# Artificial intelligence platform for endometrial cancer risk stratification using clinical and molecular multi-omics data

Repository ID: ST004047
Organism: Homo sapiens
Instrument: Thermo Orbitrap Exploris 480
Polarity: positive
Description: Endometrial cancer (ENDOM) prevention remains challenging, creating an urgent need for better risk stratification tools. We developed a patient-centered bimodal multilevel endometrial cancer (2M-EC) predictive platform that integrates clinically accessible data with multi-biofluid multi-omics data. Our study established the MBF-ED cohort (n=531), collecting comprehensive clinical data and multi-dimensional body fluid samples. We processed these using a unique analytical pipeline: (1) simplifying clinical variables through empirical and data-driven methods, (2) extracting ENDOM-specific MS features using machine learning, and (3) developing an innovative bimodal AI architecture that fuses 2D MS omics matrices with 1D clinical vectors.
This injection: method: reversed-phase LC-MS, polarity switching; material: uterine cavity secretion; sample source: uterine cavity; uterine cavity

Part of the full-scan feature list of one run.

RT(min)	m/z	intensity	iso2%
7.98	597.899	4.3e7	-
7.98	74.060	1.9e7	-
7.99	573.408	8.0e8	-
7.99	564.895	7.3e7	-
7.99	575.886	5.4e7	-
7.99	1128.783	3.2e7	23
8.01	551.395	1.1e9	-
8.01	542.882	1.3e8	-
8.01	1084.756	7.7e7	22
8.01	553.873	6.8e7	-
8.01	1089.712	1.4e7	-
8.01	556.351	1.3e7	-
8.01	828.516	1.1e7	-
8.03	1045.685	2.6e7	20
8.03	534.337	1.2e7	-
8.03	630.479	1.1e7	-
8.04	529.382	1.2e9	-
8.04	520.869	1.9e8	-
8.04	1040.730	1.6e8	19
8.04	531.860	7.3e7	-
8.05	784.489	1.9e7	-
8.06	507.369	1.5e9	-
8.06	996.703	3.4e8	18
8.06	498.855	2.7e8	-
8.06	509.846	8.1e7	-
8.06	1001.659	4.9e7	17
8.06	740.463	2.4e7	-
8.06	494.324	1.5e7	-
8.06	414.762	1.4e7	-
8.06	490.342	1.4e7	-
8.06	110.746	1.3e7	-
8.06	1037.730	1.2e7	-
8.08	696.437	3.1e7	-
8.08	568.339	2.7e7	-
8.09	485.355	1.5e9	-
8.09	952.677	5.6e8	16
8.09	476.842	4.1e8	-
8.09	487.833	8.3e7	-
8.09	957.633	7.0e7	19
8.09	105.854	2.2e7	-
8.09	468.329	1.8e7	-
8.09	384.235	1.5e7	-
8.09	993.704	1.4e7	-
8.09	105.965	1.1e7	-
8.09	479.320	1.1e7	-
8.09	973.606	1.1e7	-
8.10	392.748	1.1e7	-
8.11	463.342	1.4e9	-
8.11	465.820	6.3e7	-
8.11	891.624	2.5e7	-
8.11	949.677	2.1e7	-
8.11	362.222	2.1e7	-
8.11	457.808	1.2e7	-
8.12	908.651	1.0e9	15
8.12	454.829	4.8e8	-
8.12	913.606	1.1e8	18
8.12	100.962	3.9e7	-
8.12	652.411	3.8e7	12
8.12	446.316	2.5e7	-
8.12	101.073	2.1e7	-
8.12	370.735	1.7e7	-
8.12	929.580	1.4e7	-
8.14	864.625	1.7e9	14
8.14	441.329	9.6e8	-
8.14	432.816	5.0e8	-
8.14	869.580	1.4e8	18
8.14	443.807	4.9e7	-
8.14	847.598	4.3e7	15
8.14	608.385	4.1e7	8
8.14	905.651	3.2e7	-
8.14	96.182	2.9e7	-
8.14	340.209	2.7e7	-
8.14	424.303	2.6e7	-
8.14	547.332	2.0e7	-
8.14	885.554	1.9e7	-
8.14	591.358	1.7e7	-
8.14	348.722	1.6e7	-
8.14	435.294	1.5e7	-
8.15	91.178	5.2e7	-
8.15	526.293	4.4e7	-
8.15	548.275	1.1e7	-
8.16	544.340	9.8e7	7
8.16	91.290	4.6e7	-
8.16	564.359	3.1e7	-
8.16	841.528	2.8e7	-
8.16	503.306	2.0e7	-
8.16	459.280	1.7e7	-
8.16	635.384	1.6e7	-
8.16	413.281	1.4e7	-
8.16	566.322	1.3e7	-
8.16	476.306	1.1e7	-
8.18	820.598	2.7e9	13
8.18	419.316	4.5e8	-
8.18	410.803	3.6e8	-
8.18	825.554	2.2e8	12
8.18	803.572	8.3e7	13
8.18	861.625	4.3e7	9
8.18	402.290	3.3e7	-
8.18	421.794	3.0e7	-
8.18	86.286	2.8e7	-
8.18	318.196	2.6e7	-
8.18	91.401	1.3e7	-
8.19	86.398	4.3e7	-
8.20	776.572	3.7e9	12
8.20	781.528	2.5e8	11
8.20	759.546	1.2e8	12
8.20	388.790	5.3e7	-
8.20	817.599	5.1e7	19
8.20	397.303	5.0e7	-
8.20	399.781	1.2e7	-
8.21	86.286	1.4e8	-
8.21	81.394	4.7e7	-
8.21	797.502	2.8e7	-
8.21	542.321	2.4e7	-
8.22	520.340	1.8e8	5
8.22	81.506	4.8e7	-
8.23	732.546	4.8e9	11
8.23	715.520	1.9e8	11
8.23	81.395	1.7e8	-
8.23	773.572	6.2e7	11
8.24	737.502	3.4e8	11
8.24	502.293	7.2e7	-
8.24	753.476	4.8e7	16
8.24	81.618	1.8e7	-
8.24	524.275	1.3e7	-
8.24	81.945	1.3e7	-
8.25	400.342	7.4e7	-
8.26	688.519	5.6e9	10
8.26	671.494	2.6e8	10
8.26	76.503	2.1e8	-
8.26	76.614	7.5e7	-
8.26	77.053	1.9e7	-
8.26	76.726	1.9e7	-
8.27	693.475	4.4e8	9
8.27	729.547	7.0e7	10
8.27	709.449	5.3e7	14
8.27	71.610	4.2e7	-
8.27	71.722	1.6e7	-
8.27	74.611	1.1e7	-
8.30	478.293	2.6e7	-
8.30	645.427	1.4e7	-
8.31	644.493	5.9e9	9
8.31	649.449	4.8e8	9
8.31	627.468	3.5e8	7
8.31	71.611	2.4e8	-
8.31	685.521	7.5e7	12
8.31	665.423	5.7e7	16
8.31	72.162	1.9e7	-
8.31	71.834	1.9e7	-
8.31	459.279	1.5e7	-
8.31	528.308	1.2e7	-
8.34	600.467	6.4e9	8
8.34	605.423	5.8e8	7
8.34	583.441	4.8e8	7
8.34	641.495	6.9e7	11
8.34	621.397	5.2e7	12
8.34	415.254	2.0e7	-
8.35	426.358	4.2e7	-
8.36	697.490	1.5e7	-
8.37	371.227	2.7e7	-
8.37	546.355	2.6e7	-
8.39	556.441	5.8e9	7
8.39	561.397	6.0e8	6
8.39	539.415	5.6e8	7
8.39	577.371	6.7e7	8
8.39	597.468	6.6e7	-
8.39	675.475	2.6e7	-
8.40	496.340	1.1e8	-
8.40	184.074	1.6e7	-
8.40	518.322	1.3e7	-
8.41	653.464	2.9e7	-
8.42	512.415	5.0e9	6
8.42	495.389	7.6e8	6
8.42	533.344	5.6e7	-
8.42	327.201	3.7e7	-
8.42	89.060	1.3e7	-
8.43	517.371	5.7e8	6
8.43	553.442	5.2e7	-
8.43	631.450	5.0e7	-
8.45	609.437	7.6e7	-
8.46	468.389	3.8e9	5
8.46	451.363	1.0e9	5
8.46	473.345	6.1e8	5
8.46	509.416	4.0e7	-
8.46	283.175	3.7e7	-
8.47	489.318	3.1e7	-
8.48	587.424	1.2e8	-
8.48	746.562	1.6e7	-
8.48	578.911	1.2e7	-
8.50	518.322	2.8e7	-
8.50	556.897	2.7e7	-
8.51	424.363	1.9e9	4
8.51	407.337	1.3e9	4
8.51	496.339	6.2e8	5
8.51	565.411	1.9e8	-
8.51	991.672	5.4e7	17
8.51	239.149	3.5e7	-
8.51	445.292	1.9e7	-
8.51	1112.788	1.5e7	-
8.52	429.318	4.5e8	4
8.52	465.390	3.1e7	-
8.53	543.397	2.7e8	-
8.53	1068.762	4.8e7	21
8.53	534.884	4.7e7	-
8.53	702.535	1.9e7	-
8.55	521.384	3.5e8	-
8.55	1024.735	8.7e7	18
8.55	512.871	7.0e7	-
8.55	118.123	6.0e7	-
8.55	132.138	5.8e7	-
8.55	523.862	1.5e7	-
8.55	1029.690	1.1e7	-
8.56	363.310	1.6e9	3
8.56	380.337	5.9e8	4
8.56	385.292	3.3e8	3
8.56	195.123	3.8e7	-
8.56	658.510	3.0e7	-
8.56	421.363	1.6e7	-
8.56	401.266	1.1e7	-
8.57	985.664	2.1e7	-
8.58	499.371	4.5e8	-
8.58	980.709	2.0e8	18
8.58	522.355	2.0e8	7
8.58	490.858	1.2e8	-
8.58	88.112	2.8e7	-
8.58	501.849	2.0e7	-
8.60	454.293	3.0e7	-
8.61	477.358	4.5e8	-
8.61	936.682	4.4e8	16
8.61	468.845	1.4e8	-
8.61	941.637	3.6e7	14
8.61	614.483	3.2e7	-
8.61	104.077	1.8e7	-
8.61	977.708	1.5e7	-
8.62	319.284	6.6e8	3
8.62	341.266	1.8e8	3
8.62	336.311	1.7e8	2
8.62	151.096	7.1e7	-
8.62	89.060	2.4e7	-
8.62	133.086	2.2e7	-
8.62	479.836	1.8e7	-
8.62	652.411	1.1e7	-
8.63	102.128	1.4e8	-
8.63	118.123	6.8e7	-
8.63	933.682	2.3e7	18
8.63	457.823	1.9e7	-
8.63	608.385	1.2e7	-
8.64	892.656	7.1e8	16
8.64	455.345	4.1e8	-
8.64	446.832	1.8e8	-
8.64	897.611	5.5e7	14
8.64	570.457	2.9e7	-
8.64	88.112	2.8e7	-
8.64	99.185	2.6e7	-
8.64	875.629	1.5e7	-
8.64	99.296	1.4e7	-
8.64	913.585	1.1e7	-
8.65	564.358	1.1e7	-
8.66	848.630	1.2e9	14
8.66	433.332	2.1e8	-
8.66	853.585	7.0e7	11
8.66	107.070	3.4e7	-
8.66	889.656	3.1e7	-
8.66	831.604	3.0e7	14
8.66	94.404	2.2e7	-
8.66	869.559	1.6e7	16
8.67	424.819	1.3e8	-
8.67	275.258	1.1e8	-
8.67	480.308	5.4e7	-
8.67	297.240	5.3e7	-
8.67	89.401	1.4e7	-
8.68	526.431	2.1e7	-
8.70	804.604	1.8e9	13
8.70	809.559	9.6e7	12
8.70	89.401	6.6e7	-
8.70	787.577	5.0e7	14
8.70	845.630	3.4e7	-
8.70	89.513	3.0e7	-
8.70	825.533	2.1e7	-
8.70	411.319	2.0e7	-
8.71	84.509	2.1e7	-
8.71	402.806	1.7e7	-
8.72	480.345	3.7e7	-
8.73	760.577	2.2e9	12
8.73	765.533	1.1e8	11
8.73	743.551	7.4e7	10
8.73	84.621	3.5e7	-
8.73	781.507	2.6e7	-
8.73	482.405	1.6e7	-
8.74	801.604	4.3e7	14
8.74	280.264	1.3e7	-
8.75	79.617	5.8e7	-
8.75	482.360	2.4e7	-
8.77	716.551	2.6e9	11
8.77	721.507	1.4e8	10
8.77	699.525	9.7e7	9
8.77	757.578	4.3e7	-
8.77	79.729	3.9e7	-
8.77	737.480	3.3e7	17
8.77	88.112	3.2e7	-
8.77	74.725	1.6e7	-
8.77	79.840	1.1e7	-
8.78	428.373	2.9e7	-
8.81	672.525	3.0e9	9
8.81	677.481	1.6e8	9
8.81	655.499	1.4e8	11
8.81	102.128	1.3e8	-
8.81	74.726	1.2e8	-
8.81	713.552	4.1e7	15
8.81	693.454	3.1e7	16
8.82	438.298	6.0e7	-
8.82	508.376	1.9e7	-
8.84	628.499	3.0e9	8
8.84	611.473	1.9e8	9
8.84	633.455	1.8e8	9
8.84	758.569	1.8e8	-
8.84	669.526	4.5e7	7
8.84	649.428	4.3e7	10
8.87	464.313	2.1e7	-
8.87	782.569	1.6e7	-
8.88	584.472	2.9e9	7
8.88	567.447	2.6e8	7
8.88	589.428	1.9e8	7
8.88	625.499	3.5e7	-
8.89	605.402	3.6e7	-
8.91	524.371	4.6e7	-
8.93	540.446	2.6e9	7
8.93	523.420	3.3e8	6
8.93	545.402	2.0e8	6
8.93	581.473	3.2e7	-
8.93	561.376	3.0e7	12
8.93	327.201	1.1e7	-
8.94	88.112	3.6e7	-
8.97	496.420	2.0e9	5
8.97	479.394	4.7e8	5
8.97	501.376	2.6e8	5
8.97	663.453	4.0e7	13
8.97	537.447	3.1e7	-
8.97	517.350	2.5e7	-
8.97	283.175	1.3e7	-
8.98	730.568	1.3e7	-
8.99	1047.735	1.7e7	13
9.00	524.371	2.8e8	5
9.00	102.128	1.8e8	-
9.02	452.394	1.1e9	4
9.02	435.368	6.2e8	4
9.02	457.350	2.4e8	5
9.02	493.421	2.6e7	6
9.02	86.097	1.8e7	-
9.02	239.149	1.3e7	-
9.02	473.324	1.2e7	-
9.03	686.541	1.5e7	-
9.04	256.264	3.6e7	-
9.04	74.060	2.4e7	-
9.06	391.341	7.6e8	4
9.06	408.368	3.5e8	4
9.06	413.323	1.7e8	4
9.06	642.515	1.9e7	8
9.06	449.395	1.6e7	-
9.06	195.123	1.0e7	-
9.07	920.688	1.1e7	15
9.08	482.324	4.9e7	5
9.09	102.128	2.4e8	-
9.09	282.279	9.1e7	2
9.09	86.097	2.3e7	-
9.09	876.661	2.2e7	14
9.10	598.489	2.1e7	8
9.11	347.316	2.8e8	3
9.11	364.342	1.0e8	3
9.11	369.298	8.5e7	3
9.11	151.097	1.8e7	-
9.13	832.635	3.4e7	11
9.14	86.097	2.4e7	-
9.14	554.463	1.8e7	6
9.16	788.609	4.9e7	12
9.16	766.574	2.2e7	-
9.17	303.290	5.0e7	-
9.17	785.588	3.4e7	6
9.18	118.123	1.4e8	-
9.18	325.271	2.7e7	-
9.18	510.436	1.3e7	-
9.19	744.583	6.2e7	10
9.19	74.060	3.6e7	-
9.20	102.128	3.0e8	-
9.20	86.097	2.5e7	-
9.21	784.584	6.8e7	-
9.21	834.600	1.6e7	-
9.22	700.556	7.2e7	10
9.26	656.530	7.4e7	8
9.27	466.329	2.4e7	5
9.27	103.131	1.8e7	-
9.30	102.128	3.2e8	-
9.30	118.123	1.6e8	-
9.30	132.138	1.5e8	-
9.30	612.504	7.7e7	7
9.30	88.112	6.9e7	-
9.30	86.097	2.8e7	-
9.31	538.444	2.3e7	-
9.32	703.575	2.3e7	10
9.33	568.478	6.2e7	7
